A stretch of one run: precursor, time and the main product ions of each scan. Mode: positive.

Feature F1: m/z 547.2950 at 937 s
<pre>
285.1117	60
173.0597	48
165.0727	54
151.0753	80
149.0597	50
133.0860	135
114.0633	69
113.0600	999
105.0339	199
89.0603	324
</pre>

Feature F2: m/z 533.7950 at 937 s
<pre>
285.1116	91
241.0857	56
195.0806	44
165.0727	55
151.0753	73
133.0860	166
114.0633	68
113.0600	999
105.0339	225
89.0603	328
</pre>

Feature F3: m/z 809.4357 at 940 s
<pre>
179.1068	51
177.1125	67
175.0758	55
173.0598	178
169.1010	52
167.0707	66
153.0911	50
133.0861	342
114.0634	73
113.0602	999
</pre>

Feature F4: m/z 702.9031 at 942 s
<pre>
179.1067	34
177.1123	43
175.0758	41
173.0598	93
167.0706	53
153.0910	33
133.0861	257
114.0633	71
113.0601	999
105.0340	167
</pre>

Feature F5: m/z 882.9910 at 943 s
<pre>
241.1420	163
239.1274	219
179.1065	165
177.1122	196
175.0755	149
173.0598	396
167.0703	183
153.0910	154
149.0599	131
133.0860	999
</pre>

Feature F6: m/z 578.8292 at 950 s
<pre>
243.1012	49
177.1125	32
173.0597	38
165.0727	35
133.0859	173
114.0632	66
113.0600	999
105.0338	208
89.0602	338
87.0446	48
</pre>

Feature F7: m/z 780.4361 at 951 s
<pre>
367.2119	151
241.1431	169
239.1274	93
197.1171	115
179.1067	90
177.1124	62
173.0599	122
133.0861	301
114.0633	67
113.0601	999
</pre>

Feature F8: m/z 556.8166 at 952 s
<pre>
285.1119	34
243.1012	51
173.0596	44
165.0728	42
133.0860	170
114.0633	73
113.0600	999
105.0339	211
89.0603	334
87.0447	42
</pre>

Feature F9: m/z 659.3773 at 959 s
<pre>
227.2005	43
179.1066	37
177.1123	38
175.0757	43
173.0598	95
167.0705	60
133.0860	250
114.0633	66
113.0601	999
105.0339	186
</pre>

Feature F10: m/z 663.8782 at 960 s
<pre>
239.1272	60
197.1174	51
179.1066	57
177.1123	53
173.0598	172
167.0706	63
133.0861	300
114.0633	66
113.0601	999
105.0340	259
</pre>

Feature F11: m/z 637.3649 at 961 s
<pre>
179.1067	39
177.1124	37
175.0757	43
173.0599	128
167.0706	54
133.0861	232
114.0633	67
113.0601	999
105.0340	194
89.0604	372
</pre>

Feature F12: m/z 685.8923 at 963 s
<pre>
239.1279	58
197.1173	57
179.1066	60
175.0755	52
173.0597	117
167.0702	60
133.0860	296
114.0633	67
113.0601	999
105.0339	234
</pre>

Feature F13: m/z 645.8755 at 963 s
<pre>
241.1425	45
239.1275	50
197.1172	50
175.0756	50
173.0598	106
167.0705	61
133.0860	255
114.0633	68
113.0601	999
105.0339	220
</pre>

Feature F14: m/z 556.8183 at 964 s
<pre>
243.1014	60
173.0596	50
171.1381	39
171.1169	34
133.0860	173
114.0633	68
113.0600	999
105.0339	192
89.0603	353
87.0447	48
</pre>

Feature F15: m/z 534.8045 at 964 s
<pre>
299.0615	69
243.1016	71
173.0597	42
171.1169	36
133.0860	155
114.0633	71
113.0601	999
105.0339	208
89.0603	323
87.0447	40
</pre>

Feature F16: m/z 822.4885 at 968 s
<pre>
368.2149	297
367.2115	999
323.1858	137
295.1909	118
277.1797	395
259.1693	156
249.1848	227
173.0598	160
133.0860	392
114.0634	109
</pre>

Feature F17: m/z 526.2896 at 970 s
<pre>
243.1014	53
227.2005	60
173.0597	73
166.0810	35
133.0861	146
114.0634	68
113.0601	999
105.0340	214
89.0603	355
87.0447	48
</pre>

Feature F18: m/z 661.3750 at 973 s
<pre>
239.1274	46
179.1066	45
177.1122	41
175.0756	49
173.0598	141
167.0706	60
133.0860	268
114.0633	66
113.0601	999
105.0339	228
</pre>

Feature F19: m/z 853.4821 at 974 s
<pre>
241.1422	122
239.1273	168
197.1169	118
179.1067	135
177.1121	213
175.0757	153
173.0599	342
167.0708	177
153.0911	145
133.0861	999
</pre>

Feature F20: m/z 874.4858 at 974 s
<pre>
285.1121	177
243.1013	195
239.1274	173
179.1065	145
177.1123	211
175.0755	229
173.0598	423
167.0706	184
149.0597	146
133.0860	999
</pre>

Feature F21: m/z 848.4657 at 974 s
<pre>
367.2114	239
243.1013	141
241.1420	153
239.1272	189
179.1064	141
177.1120	185
175.0756	168
173.0597	397
167.0705	200
133.0860	999
</pre>

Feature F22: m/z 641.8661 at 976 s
<pre>
197.1174	67
179.1066	63
173.0597	112
167.0705	61
151.1116	59
133.0860	268
114.0632	65
113.0600	999
105.0339	239
89.0603	406
</pre>

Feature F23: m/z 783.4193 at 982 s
<pre>
241.1429	48
239.1283	51
219.1014	54
177.1124	59
175.0756	94
173.0598	132
167.0706	57
133.0861	281
114.0633	64
113.0601	999
</pre>

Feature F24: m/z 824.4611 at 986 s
<pre>
367.2116	367
239.1269	361
179.1066	163
177.1120	211
175.0756	190
173.0598	490
167.0705	215
133.0860	999
121.0650	377
114.0633	227
</pre>

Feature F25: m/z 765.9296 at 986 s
<pre>
179.1066	34
177.1122	42
175.0757	46
173.0597	125
169.1009	36
167.0706	50
153.0910	38
133.0860	254
114.0632	67
113.0601	999
</pre>

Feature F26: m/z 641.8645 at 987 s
<pre>
197.1171	54
179.1065	58
175.0755	58
173.0597	126
167.0705	55
133.0860	266
114.0633	66
113.0600	999
105.0339	255
89.0603	437
</pre>

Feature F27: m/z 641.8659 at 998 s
<pre>
197.1175	46
179.1066	47
175.0755	75
173.0598	150
167.0705	61
133.0860	261
114.0633	66
113.0601	999
105.0340	262
89.0603	383
</pre>

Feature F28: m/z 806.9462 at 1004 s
<pre>
805.3975	76
239.1272	60
227.2004	59
177.1119	61
175.0756	67
173.0598	136
167.0706	65
133.0861	325
114.0633	70
113.0601	999
</pre>

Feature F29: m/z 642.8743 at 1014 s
<pre>
239.1278	41
177.1121	44
175.0755	95
173.0598	175
167.0705	58
133.0860	250
114.0632	66
113.0601	999
105.0339	277
89.0603	371
</pre>

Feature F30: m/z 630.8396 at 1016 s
<pre>
228.2038	80
227.2003	332
175.0755	75
173.0597	162
167.0704	74
133.0860	223
114.0634	61
113.0600	999
105.0339	261
89.0603	439
</pre>

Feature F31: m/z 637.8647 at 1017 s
<pre>
197.1174	42
179.1065	44
175.0755	71
173.0598	197
167.0705	78
133.0860	228
114.0632	69
113.0600	999
105.0339	265
89.0603	348
</pre>

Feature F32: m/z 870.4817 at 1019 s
<pre>
241.1424	186
239.1272	196
179.1066	160
177.1121	204
175.0755	268
173.0597	467
169.1010	148
167.0706	216
153.0910	155
133.0860	999
</pre>

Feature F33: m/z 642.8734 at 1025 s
<pre>
239.1281	38
179.1067	39
175.0756	68
173.0598	143
167.0706	53
133.0861	235
114.0633	66
113.0601	999
105.0340	247
89.0603	345
</pre>

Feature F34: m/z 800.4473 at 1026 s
<pre>
367.2121	65
241.1429	77
239.1272	65
227.2005	112
175.0756	95
173.0598	155
167.0701	67
133.0861	287
114.0633	68
113.0601	999
</pre>

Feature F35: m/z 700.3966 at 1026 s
<pre>
227.2005	145
179.1066	39
177.1123	41
175.0755	72
173.0598	100
167.0705	55
133.0860	242
114.0633	66
113.0601	999
105.0340	226
</pre>

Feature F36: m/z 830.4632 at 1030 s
<pre>
239.1272	166
197.1169	132
179.1066	157
177.1120	199
175.0757	204
173.0598	446
169.1012	133
167.0706	231
153.0910	145
133.0861	999
</pre>

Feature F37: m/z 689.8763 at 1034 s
<pre>
179.1066	39
177.1122	40
175.0755	65
173.0597	124
167.0705	58
133.0860	241
121.0650	94
114.0632	68
113.0601	999
105.0339	261
</pre>

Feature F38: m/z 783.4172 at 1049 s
<pre>
241.1441	84
239.1268	78
219.1015	80
177.1125	54
175.0756	129
173.0599	137
167.0704	67
133.0861	263
114.0634	66
113.0601	999
</pre>

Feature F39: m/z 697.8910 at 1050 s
<pre>
241.1428	46
227.2005	103
197.1173	46
175.0755	108
173.0598	114
167.0706	51
133.0861	235
114.0633	65
113.0601	999
105.0340	280
</pre>

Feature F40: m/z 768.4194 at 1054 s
<pre>
337.1426	73
265.1220	58
247.1117	100
217.0859	64
174.0631	148
173.0598	999
149.0597	54
133.0860	197
114.0633	49
113.0601	728
</pre>

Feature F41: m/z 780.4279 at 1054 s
<pre>
367.2125	56
239.1288	59
177.1127	58
175.0758	77
173.0600	160
167.0709	73
153.0912	55
133.0862	262
114.0635	67
113.0602	999
</pre>

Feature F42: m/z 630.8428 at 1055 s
<pre>
228.2038	184
227.2004	745
175.0755	131
173.0597	127
133.0860	234
114.0633	66
113.0600	999
105.0339	333
103.0758	92
89.0603	416
</pre>

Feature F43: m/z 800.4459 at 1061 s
<pre>
239.1273	54
227.2006	91
179.1068	51
177.1121	57
175.0757	92
173.0599	163
167.0707	70
133.0862	277
114.0633	67
113.0602	999
</pre>

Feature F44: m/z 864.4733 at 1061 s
<pre>
241.1420	138
239.1273	186
179.1066	157
177.1121	204
175.0757	274
173.0599	564
169.1012	138
167.0707	245
153.0911	151
133.0861	999
</pre>

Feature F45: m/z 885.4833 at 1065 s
<pre>
241.1423	177
239.1272	230
179.1066	176
177.1120	197
175.0756	246
173.0598	561
167.0706	221
153.0910	144
149.0599	141
133.0861	999
</pre>

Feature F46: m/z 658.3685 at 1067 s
<pre>
227.2004	104
177.1122	35
175.0755	54
173.0597	88
169.1008	34
167.0705	47
133.0860	197
114.0632	67
113.0600	999
105.0339	199
</pre>

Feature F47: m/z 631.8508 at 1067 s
<pre>
228.2038	108
227.2004	139
175.0754	134
173.0597	119
167.0705	49
133.0860	218
114.0633	70
113.0600	999
105.0339	331
89.0603	372
</pre>

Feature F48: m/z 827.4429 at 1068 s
<pre>
345.1695	455
301.1439	287
255.1383	322
227.1433	236
175.0757	296
173.0599	844
169.1012	275
167.0706	251
153.0911	230
133.0861	999
</pre>

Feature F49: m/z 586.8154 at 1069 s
<pre>
228.2038	254
227.2004	999
175.0754	81
173.0597	56
133.0860	122
113.0600	510
105.0339	185
103.0758	111
89.0603	232
87.0446	42
</pre>

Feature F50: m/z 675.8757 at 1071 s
<pre>
239.1280	39
227.2004	50
175.0755	92
173.0597	126
169.1010	43
167.0705	49
133.0860	202
114.0632	67
113.0600	999
105.0339	279
</pre>

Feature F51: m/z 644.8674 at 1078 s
<pre>
179.1066	31
175.0755	85
173.0598	106
171.1381	30
169.1013	31
167.0703	40
133.0860	174
114.0633	62
113.0601	999
105.0339	250
</pre>

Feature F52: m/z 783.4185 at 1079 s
<pre>
181.0862	58
177.1124	51
175.0757	78
173.0599	174
169.1011	55
167.0707	65
153.0911	51
133.0861	250
114.0634	76
113.0601	999
</pre>

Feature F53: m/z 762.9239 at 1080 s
<pre>
761.3713	44
227.2004	115
177.1123	42
175.0755	64
173.0598	128
169.1009	47
167.0703	54
133.0860	242
114.0633	68
113.0601	999
</pre>

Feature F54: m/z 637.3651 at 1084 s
<pre>
179.1065	28
175.0756	43
173.0598	143
169.1009	31
167.0705	41
133.0860	160
114.0633	66
113.0601	999
105.0339	199
89.0603	257
</pre>

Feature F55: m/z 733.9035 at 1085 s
<pre>
177.1122	40
175.0754	65
173.0597	131
169.1008	42
167.0705	57
133.0860	229
121.0650	41
114.0632	68
113.0600	999
105.0339	252
</pre>

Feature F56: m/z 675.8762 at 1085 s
<pre>
228.2039	55
227.2005	75
175.0755	76
173.0598	114
169.1010	51
167.0706	50
133.0861	218
114.0633	65
113.0601	999
105.0340	272
</pre>

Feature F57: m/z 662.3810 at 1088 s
<pre>
179.1065	40
175.0754	80
173.0597	170
169.1008	42
167.0705	56
133.0860	231
121.0650	69
114.0632	68
113.0600	999
105.0339	303
</pre>

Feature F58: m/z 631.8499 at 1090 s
<pre>
228.2038	123
227.2004	162
175.0754	81
173.0597	89
167.0703	40
133.0860	181
114.0632	68
113.0600	999
105.0339	245
89.0603	275
</pre>

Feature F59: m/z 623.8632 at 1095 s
<pre>
239.1269	33
175.0754	95
173.0598	72
167.0705	32
133.0860	149
114.0633	67
113.0600	999
105.0339	212
89.0603	256
87.0447	47
</pre>

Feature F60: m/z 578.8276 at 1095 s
<pre>
179.1065	25
175.0755	74
173.0598	63
167.0703	31
133.0860	137
114.0632	68
113.0601	999
105.0339	203
89.0603	260
87.0447	47
</pre>

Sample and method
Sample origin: Theonella swinhoei
Instrument: Q Exactive
Study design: Extracts of whole Theonella swinhoei (yellow chemotype) sponge were compared with two Entotheonella-enriched cell fractions obtained by differential centrifugation. The aim is to link the sponge's polyketides and modified peptides to the Entotheonella symbiont.
Strain: yellow chemotype
Project: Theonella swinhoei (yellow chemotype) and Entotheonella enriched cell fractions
